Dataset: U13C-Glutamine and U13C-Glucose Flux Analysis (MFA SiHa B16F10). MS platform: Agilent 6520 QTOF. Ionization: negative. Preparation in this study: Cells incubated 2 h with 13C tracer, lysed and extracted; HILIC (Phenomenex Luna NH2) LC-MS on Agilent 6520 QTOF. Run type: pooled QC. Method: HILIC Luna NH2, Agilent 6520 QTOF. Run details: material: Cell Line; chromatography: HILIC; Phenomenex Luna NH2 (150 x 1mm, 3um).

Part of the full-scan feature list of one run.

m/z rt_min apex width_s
174.957 15.20 5.1e3 115
172.960 15.31 5.3e4 122
136.939 15.31 8.6e3 119
232.926 15.33 1.6e4 40
154.949 15.35 3.4e4 118
173.959 15.35 6.0e3 119
330.063 15.60 7.5e3 27
254.079 15.60 4.3e3 22
328.061 15.61 6.8e4 26
311.094 15.61 2.5e4 15
143.048 15.61 8.8e3 23
288.068 15.61 4.3e3 21
258.923 15.61 4.1e3 62
635.143 15.63 2.3e4 16
310.090 15.63 1.4e4 22
306.079 15.65 7.5e5 22
657.124 15.65 1.0e4 18
128.037 15.65 5.9e3 22
679.106 15.65 5.3e3 21
272.091 15.66 2.9e4 22
350.042 15.66 1.4e4 29
329.063 15.66 1.0e4 15
344.034 15.66 7.2e3 26
228.100 15.70 4.2e3 21
318.079 15.73 5.0e3 21
248.973 15.75 4.5e3 9
263.007 15.76 9.0e3 38
295.045 15.76 6.3e3 16
526.166 15.83 5.0e4 16
336.901 15.83 6.2e3 56
292.893 15.85 5.8e3 67
267.093 15.88 4.4e3 20
245.115 15.91 4.1e3 15
328.110 15.95 1.1e4 10
248.975 15.95 5.5e3 36
353.051 15.96 1.7e5 17
375.033 15.96 6.2e3 16
373.086 15.96 4.4e3 16
307.112 15.98 6.4e4 13
229.136 15.98 1.0e4 18
289.104 16.05 2.8e4 18
188.059 16.05 8.2e3 16
507.058 16.05 6.4e3 19
333.092 16.05 6.3e3 23
176.049 16.08 1.9e4 16
177.051 16.08 1.1e4 13
174.043 16.10 8.5e4 15
178.056 16.10 9.1e3 15
177.054 16.11 1.1e4 10
179.060 16.11 5.0e3 16
130.054 16.13 1.2e4 15
161.048 16.13 5.2e3 14
96.973 16.15 6.7e3 12
421.068 16.16 1.1e4 14
210.032 16.18 2.6e4 11
232.015 16.18 1.5e4 10
78.962 16.18 6.8e3 12
328.001 16.18 6.0e3 12
288.012 16.20 4.6e3 14
248.980 16.21 4.6e3 36
117.024 16.28 7.3e3 18
133.021 16.31 5.4e4 21
137.035 16.33 2.6e4 21
115.011 16.33 1.2e4 21
136.031 16.33 1.1e4 18
194.947 16.33 6.0e3 21
613.136 16.35 8.9e3 18
644.034 16.40 6.8e3 19
494.052 16.40 4.4e3 23
628.060 16.41 3.8e4 19
650.042 16.41 7.6e3 19
307.092 16.41 4.6e3 10
611.095 16.43 1.0e4 22
609.070 16.43 5.9e3 11
302.540 16.45 2.5e4 20
563.073 16.45 1.1e4 19
239.001 16.45 4.9e3 23
235.998 16.45 4.6e3 22
236.995 16.46 1.7e4 22
612.098 16.46 1.3e4 21
578.094 16.48 5.9e3 20
240.008 16.48 5.4e3 22
598.069 16.48 4.2e3 18
587.033 16.50 1.0e4 20
314.972 16.50 8.7e3 22
241.008 16.50 8.6e3 20
318.983 16.50 4.8e3 10
606.078 16.53 1.7e5 21
425.084 16.53 2.5e4 19
614.108 16.53 1.1e4 22
593.053 16.53 1.0e4 20
570.069 16.53 6.3e3 20
617.114 16.53 5.6e3 23
568.063 16.53 4.9e3 18
619.121 16.53 4.5e3 22
571.071 16.55 5.1e4 18
565.051 16.55 4.5e4 19
447.065 16.55 6.2e3 16
194.942 16.55 5.1e3 7
576.087 16.56 1.8e4 19
